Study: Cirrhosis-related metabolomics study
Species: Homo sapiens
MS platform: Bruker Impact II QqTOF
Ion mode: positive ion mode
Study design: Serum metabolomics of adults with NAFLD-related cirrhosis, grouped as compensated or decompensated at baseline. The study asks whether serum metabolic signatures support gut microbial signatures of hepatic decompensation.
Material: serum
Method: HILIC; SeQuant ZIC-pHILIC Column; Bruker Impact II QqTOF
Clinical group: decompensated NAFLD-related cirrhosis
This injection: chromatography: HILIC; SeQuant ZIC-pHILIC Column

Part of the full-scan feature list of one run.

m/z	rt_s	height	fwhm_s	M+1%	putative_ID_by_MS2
570.3545	264	2.9e3	18	-
524.3715	267	6.8e4	20	29	LPC 18:0, C26H54NO7P [M+H]+
522.3557	267	6.2e4	32	31
544.3408	267	1.3e4	23	-
150.0583	267	8.8e3	12	-	C5H12NO2S+
546.3550	267	8.1e3	20	33
510.3565	267	5.4e3	29	33
568.3406	267	5.0e3	15	-	C30H51NO7P+
520.3407	270	1.2e5	38	28	LPC 18:2, C26H50NO7P [M+H]+
991.6714	270	2.7e4	23	58
518.3258	270	3.3e3	41	31
496.3408	273	2.4e5	38	26
495.3281	273	2.5e3	47	-
494.3252	282	7.7e3	47	-
123.0558	282	4.3e3	20	-	C6H6N2O [M+H]+
149.0598	290	2.7e3	26	-
468.3098	290	2.5e3	47	-	LPC 14:0, C22H46NO7P [M+H]+
203.0914	293	2.7e4	23	10
185.0807	293	2.0e4	20	12
220.1180	293	1.1e4	20	14	C9H18NO5+
167.0703	293	3.0e3	23	-
223.1180	296	2.7e3	18	-
153.0659	302	1.2e4	53	-	C7H9N2O2+
547.3054	302	3.4e3	24	45
414.3014	305	4.4e3	27	31
449.3384	305	4.3e3	21	-
137.0967	305	3.1e3	24	-
173.1174	308	5.3e3	27	-
191.1279	308	2.9e3	27	-	C9H19O4+
257.1501	314	5.5e3	18	-	C12H21N2O4+
155.1066	320	5.5e3	30	-
239.0913	320	4.1e3	18	-
450.3222	323	1.8e4	21	34
899.6328	323	8.7e3	18	52
945.6538	323	7.5e3	21	63
467.3485	323	6.7e3	21	32	C26H47N2O5+
432.3119	323	5.1e3	33	-
969.6520	323	3.2e3	21	-
970.6697	323	2.5e3	30	72
809.5642	326	2.9e3	36	49
243.1344	329	1.2e4	12	-	C11H19N2O4+
784.5837	329	6.3e3	21	44
806.5641	329	3.6e3	33	70
765.5330	329	2.7e3	39	-
865.5971	329	2.7e3	21	-
789.5491	329	2.5e3	42	58
850.5886	329	2.5e3	27	50
146.0812	332	6.6e3	15	-	4-acetamidobutanoate, C6H11NO3 [M+H]+
782.5631	332	6.0e3	24	52
833.5746	332	2.5e3	33	-
701.5603	335	7.3e3	99	47
675.5445	335	4.7e3	149	-	SM 32:1;O2, C37H75N2O6P [M+H]+
524.3718	338	9.1e4	91	28	LPC 18:0, C26H54NO7P [M+H]+
991.6719	338	8.9e4	21	56
265.1185	338	4.6e4	9	-	Phenylacetylglutamine, C13H16N2O4 [M+H]+
544.3404	338	1.2e4	53	37
546.3558	338	8.5e3	69	34	LPC 20:3, C28H52NO7P [M+H]+
130.0500	338	6.2e3	15	-
568.3402	338	4.5e3	44	35	C30H51NO7P+
496.3408	341	6.6e5	63	25
520.3408	341	2.1e5	61	28	LPC 18:2, C26H50NO7P [M+H]+
522.3556	341	9.2e4	77	28
494.3252	341	2.3e4	58	29
468.3093	341	1.5e4	47	26	LPC 14:0, C22H46NO7P [M+H]+
989.6566	341	9.5e3	15	61
475.2079	341	8.6e3	12	-
510.3567	341	8.2e3	83	33
518.3248	341	5.8e3	75	-
526.2928	341	4.1e3	15	31
466.3174	341	4.1e3	9	-
977.6568	341	3.6e3	18	-
1001.6533	341	3.4e3	18	-
962.6514	341	2.5e3	9	-
478.2938	344	3.8e4	15	27
973.6247	344	1.1e4	15	59
482.3251	344	1.0e4	32	38
480.3085	344	8.8e3	18	26
454.2934	344	8.6e3	21	22	LPE 16:0, C21H44NO7P [M+H]+
502.2950	344	6.7e3	15	-
997.6268	344	6.1e3	15	-
949.6278	344	2.6e3	15	51
512.3357	347	1.7e4	29	25
73.0650	347	2.5e3	80	-
646.4167	352	3.8e3	15	49
586.3593	358	3.4e3	26	37
482.3605	358	2.8e3	85	39
176.0739	358	2.5e3	32	-
220.1180	361	2.7e3	17	-
632.4004	364	2.7e3	17	-
132.0657	373	2.6e3	26	-
154.0611	379	4.8e3	15	-
151.0618	382	4.2e3	12	-
120.0660	387	5.5e3	22	8
365.1922	398	2.6e3	22	-	C15H29N2O8+
643.3814	398	2.6e3	36	40	C32H55N2O11+
240.1018	401	3.8e3	14	-
660.3954	403	3.5e3	19	42
911.4382	406	2.5e3	16	52
186.1125	409	3.6e3	14	-
128.0709	409	3.4e3	14	-
181.0530	415	1.0e4	11	-
113.0349	420	1.1e4	11	-
167.0916	420	3.4e3	13	-
245.0768	420	2.5e3	13	-
137.0460	425	1.3e5	10	6
121.0723	431	1.9e4	11	3
199.0824	439	3.6e3	11	-
153.0408	439	3.4e3	11	-
181.0716	439	2.6e3	14	-
130.0500	461	7.6e4	17	5	C5H8NO3+
137.0460	461	1.2e4	12	-
178.0862	461	5.6e3	14	-
84.0445	461	5.0e3	19	-
148.0428	461	3.9e3	22	-
158.1175	464	8.2e3	16	-
112.0394	467	8.0e3	14	-
328.1391	472	2.9e3	36	20	C15H22NO7+
123.0651	478	3.8e3	10	-
144.1019	481	9.9e5	13	7
287.1965	481	5.8e4	13	18
864.4111	481	7.9e3	16	48
432.7104	481	3.6e3	17	50
130.0864	482	2.3e4	11	7	C6H12NO2+
187.0714	482	4.6e3	16	-
261.1810	485	2.4e4	14	13	C12H25N2O4+
118.0865	491	9.2e5	15	6
235.1650	491	7.0e4	12	12	C10H23N2O4+
245.0765	497	5.5e3	13	-	Pseudouridine, C9H12N2O6 [M+H]+
209.0557	497	2.7e3	11	-
130.0865	501	1.3e4	14	-	C6H12NO2+
317.2069	502	4.5e3	12	19	C15H29N2O5+
513.7358	518	2.7e3	16	65
138.0550	518	1.3e5	15	8	C7H8NO2+
160.0967	518	5.3e4	12	7
153.0757	522	3.7e3	9	-
104.0710	524	1.3e4	12	-
134.0275	524	3.9e3	15	-
156.0766	527	3.1e3	18	-
168.0688	533	2.9e3	18	-
162.1127	536	2.4e3	12	-
166.0861	539	3.6e5	15	10	C9H12NO2+
120.0809	539	2.0e5	15	8	C8H10N+
149.0597	539	1.1e4	15	8
229.1547	539	6.4e3	21	13
103.0545	539	4.4e3	15	-
131.0493	539	4.4e3	15	-
116.0708	545	1.7e6	12	7	C5H10NO2+
70.0652	545	9.7e4	12	5
212.0951	545	6.0e4	36	10	C7H18NO4S+
231.1340	545	1.6e4	12	12	C10H19N2O4+
813.8515	545	1.4e4	12	71
327.1585	545	9.4e3	18	18
756.3184	548	4.3e3	15	78
698.7880	551	1.3e4	15	64
707.2995	551	9.8e3	18	86
148.0968	554	1.7e4	12	9	C6H14NO3+
144.1012	554	4.3e3	12	-
484.1838	554	2.9e3	12	-
74.0235	554	2.7e3	12	-
181.0707	554	2.6e3	30	-
150.0582	557	1.5e5	15	6
133.0317	557	3.6e4	15	5
104.0532	557	2.6e4	15	-
119.0166	557	1.3e4	12	-
136.0429	557	5.2e3	12	-
102.0548	557	2.7e3	12	-
130.0864	560	5.0e4	12	6
189.1233	560	1.4e4	12	-
782.5692	560	5.7e3	33	48
830.3834	560	4.6e3	15	-
764.3338	560	4.5e3	15	85
591.7873	560	4.4e3	15	62
760.3320	560	2.8e3	18	-
86.0965	563	2.8e5	18	5
758.5690	563	4.4e4	39	49	C42H81NO8P+
760.5819	563	1.8e4	36	38
786.6002	563	1.2e4	39	54	PC 36:2, C44H84NO8P [M+H]+
750.8470	563	9.6e3	12	93
685.3027	563	7.6e3	12	79
500.2152	563	4.0e3	15	-
132.1019	566	8.6e5	18	6	C6H14NO2+
175.1077	566	3.6e4	9	-
703.5745	566	1.8e4	33	42
209.0922	566	1.7e4	12	12	Kynurenine, C10H12N2O3 [M+H]+
312.1656	566	1.6e4	18	13
784.5841	566	8.2e3	39	50
619.7532	566	7.3e3	24	63
192.0654	566	7.2e3	15	-
223.0926	566	6.1e3	12	-
693.8143	566	4.9e3	12	59
729.5900	566	2.6e3	42	45
118.0864	569	1.1e6	9	5	C5H12NO2+
72.0808	569	2.2e5	9	-
258.1100	569	3.1e4	9	12	C8H21NO6P+
298.1495	569	3.0e4	9	-
585.2711	569	2.2e4	9	39
684.8181	569	4.8e3	15	-
400.3424	569	2.7e3	12	-
114.0664	572	6.7e5	9	-	C4H8N3O+
182.0810	572	5.5e5	9	9	C9H12NO3+
205.0971	572	5.3e5	9	11	Tryptophan, C11H12N2O2 [M+H]+
188.0705	572	3.1e5	9	-
165.0546	572	8.4e4	9	-
136.0758	572	7.2e4	9	-	C8H10NO+
603.7935	572	2.5e4	9	-
229.1546	572	2.0e4	12	-
123.0440	572	1.6e4	9	-
362.1460	572	1.2e4	9	-
118.0654	572	4.8e3	9	-
241.1549	572	4.0e3	9	-
198.0971	575	2.7e5	15	7
246.2064	575	1.4e5	9	-
180.0865	575	1.2e5	33	-
162.0760	575	1.1e4	12	-
144.0655	575	3.1e3	12	-
124.0871	578	6.0e3	9	-
132.0768	581	2.9e5	12	4
104.1073	581	2.4e5	12	-
383.1162	581	7.2e3	18	-
129.0661	584	5.8e4	12	6	C5H9N2O2+
372.1186	584	2.7e3	12	-
166.0533	587	4.9e3	15	-
90.0550	590	2.3e5	12	4
163.0599	590	5.7e4	18	9	C6H11O5+
145.0494	590	3.0e4	18	8
270.1182	590	1.2e4	15	-
127.0392	590	1.1e4	18	-
85.0286	590	1.0e4	33	-
181.0900	590	8.3e3	15	-
97.0285	590	5.1e3	33	-
733.3318	593	3.9e3	21	72
99.0443	593	2.6e3	18	-
169.0354	596	3.9e4	12	-
134.0812	596	1.5e4	12	-
339.1391	596	5.8e3	12	-
120.0657	599	1.3e5	12	5	C4H10NO3+
102.0552	599	1.3e4	15	-
74.0602	599	1.2e4	12	-
203.0526	602	3.2e4	33	-
168.0764	602	7.2e3	12	-
169.0584	608	1.3e4	12	-
293.1457	613	3.9e3	12	-	C10H21N4O6+
147.0762	614	1.0e6	12	6	C5H10N2O3 [M+H]+
130.0498	614	6.4e5	12	5
118.0612	614	2.7e4	12	6	C3H8N3O2+
101.0710	614	2.3e4	12	5
84.0445	617	3.2e4	12	5
76.0394	620	3.1e4	9	-
711.0691	620	1.4e4	21	24
607.0612	620	9.8e3	18	52
658.0652	620	8.6e3	18	-
717.0602	620	8.5e3	18	12
309.1294	620	8.1e3	12	-	C11H21N2O8+
660.0634	620	8.0e3	18	11
709.0727	620	7.7e3	18	25
606.0624	620	7.1e3	18	-
203.0518	620	6.8e3	12	-
656.0698	620	4.9e3	18	-
603.0667	620	4.4e3	18	-
792.5705	620	4.2e3	15	-
793.5674	620	4.1e3	18	-
499.0569	620	4.0e3	18	-
604.0664	620	3.7e3	21	-
795.5664	620	3.5e3	18	60
794.5674	620	3.4e3	18	-
664.0574	620	3.4e3	18	-
501.0546	620	3.3e3	18	-
552.0610	620	2.8e3	18	-
446.0540	620	2.7e3	18	43
791.5736	620	2.7e3	18	-
177.0430	620	2.7e3	21	-
368.6793	620	2.5e3	9	-
713.0662	622	1.7e4	18	26
198.0972	622	1.6e4	27	-
605.0631	622	9.5e3	18	-
137.0707	622	3.5e3	15	-
145.0498	622	3.0e3	18	-
219.0970	622	2.8e3	15	-
179.0406	622	2.5e3	18	-
294.1536	622	2.5e3	18	-
126.0220	625	2.6e4	12	-
176.1029	631	3.0e5	12	6	Citrulline, C6H13N3O3 [M+H]+
159.0763	631	2.1e5	12	7
133.0609	631	6.0e4	15	5
113.0713	631	1.4e4	12	-
87.0554	631	8.2e3	12	-
116.0707	631	4.4e3	18	-
115.0867	631	4.1e3	18	-
116.0346	631	4.1e3	15	-
130.0978	631	3.2e3	12	-
70.0655	631	3.1e3	12	-
114.0551	631	2.5e3	12	-
148.0605	635	1.9e5	12	6
102.0552	635	1.6e4	12	-
88.0396	635	3.9e3	15	-
155.0425	635	3.7e3	12	-
106.0502	637	5.8e4	12	4
212.0951	637	1.0e4	35	-	C7H18NO4S+
177.0873	637	8.6e3	12	-
170.0923	637	5.0e3	21	-	C7H12N3O2+
262.1288	637	4.9e3	21	11
128.0322	637	3.0e3	12	-
276.1191	640	2.1e4	9	-	C10H18N3O6+
280.1394	640	1.2e4	21	12	C11H22NO7+
294.1551	640	6.3e3	18	14
223.0929	640	5.3e3	15	-
252.1081	640	3.0e3	21	-	C9H18NO7+
276.1439	640	2.8e3	21	-
287.6511	640	2.7e3	9	-
288.0751	643	1.2e4	12	-
234.0973	643	3.3e3	15	-
205.0816	643	2.8e3	15	-	C7H13N2O5+
117.1137	643	2.6e3	21	-
309.1294	646	1.7e4	30	18	C11H21N2O8+
134.0450	649	8.7e3	12	-	C4H7NO4 [M+H]+
383.1167	656	5.9e3	8	21
198.0970	656	5.6e3	11	-
203.0527	657	1.2e4	9	8
98.9756	670	2.9e3	19	-
241.0309	722	1.0e4	14	12	Cystine, C6H12N2O4S2 [M+H]+
156.0767	760	2.3e4	47	10	histidine, C6H9N3O2 [M+H]+
110.0715	760	4.8e3	45	-
133.0279	768	2.3e4	9	-
315.2313	768	3.9e3	14	24	C21H31O2+
310.1929	768	2.8e3	14	-
110.0715	780	4.2e3	44	-
156.0767	781	2.3e4	58	9	histidine, C6H9N3O2 [M+H]+
170.0924	787	3.1e3	24	-	C7H12N3O2+
246.2061	810	2.5e3	288	-
83.0216	835	2.9e3	94	-
203.1499	871	7.6e3	24	15	Symmetric dimethylarginine, C8H18N4O2 [M+H]+
189.1593	877	4.2e3	17	-
175.1438	889	2.8e3	17	-
161.1282	921	7.0e3	14	-	C7H17N2O2+
309.1649	945	4.4e3	22	26	C12H25N2O7+
295.1495	961	4.9e3	15	-	C11H23N2O7+
293.2179	969	5.6e3	16	-
147.1125	970	1.9e5	16	7
130.0861	970	6.7e4	16	-	C6H12NO2+
169.0943	970	4.2e3	23	14
84.0807	970	7.5e3	13	-
129.1022	970	3.9e3	15	-
131.0893	974	4.8e3	17	-
115.0865	996	1.2e4	18	-
265.1864	996	5.4e3	18	14	C10H25N4O4+
117.0738	996	2.8e3	19	-
133.0969	996	8.3e4	18	-	C5H13N2O2+
116.0706	998	4.6e4	19	-
70.0650	998	3.7e3	18	-
134.1002	1000	5.0e3	18	15
189.1342	1000	4.2e3	20	-	C7H17N4O2+
118.0864	1001	5.7e3	389	12
155.0788	1005	3.5e3	21	-
83.0214	1019	3.0e3	17	-
175.1186	1024	3.5e4	20	10
486.9764	1027	6.4e3	12	-
404.9717	1027	2.9e3	12	-
197.1004	1030	6.0e3	18	-
568.9788	1030	4.4e3	12	16
814.9887	1030	3.6e3	22	-
732.9842	1030	3.5e3	21	-
650.9832	1030	3.3e3	21	-
739.9930	1030	2.5e3	12	-
219.0822	1033	5.5e3	19	11
706.0009	1033	3.6e3	54	-
788.0014	1036	4.6e3	48	-
419.9919	1036	2.5e3	60	-
583.9971	1039	3.6e3	57	-
172.9790	1042	1.2e4	60	6
870.0044	1042	3.3e3	48	-
747.0006	1045	1.6e4	57	25
754.5098	1045	5.4e3	45	-
336.9854	1045	4.4e3	57	-
761.0164	1048	8.8e4	39	19
500.9917	1048	3.1e4	60	-
664.9976	1048	1.8e4	54	-
754.0098	1048	1.3e4	45	18
836.0122	1048	1.1e4	42	25
672.0055	1048	8.6e3	48	19
631.0050	1048	6.8e3	45	13
993.0085	1048	6.1e3	48	28
836.5143	1048	5.3e3	42	52
1000.5182	1048	2.9e3	39	-
268.9981	1051	1.1e6	39	6
104.9922	1051	8.7e5	51	-
186.9945	1051	8.0e5	42	4
515.0075	1051	3.6e5	39	13
433.0043	1051	3.3e5	39	10
597.0104	1051	1.9e5	42	15
679.0135	1051	1.2e5	39	20
925.0219	1051	2.8e4	33	26
720.0161	1051	2.7e4	33	19
802.0188	1051	2.4e4	33	49
638.0124	1051	1.7e4	36	41
81.0309	1051	1.4e4	69	5
795.0100	1051	1.3e4	42	54
761.5188	1051	1.2e4	33	137
720.5170	1051	1.0e4	33	51
966.0237	1051	9.6e3	33	59
877.0146	1051	9.2e3	42	22
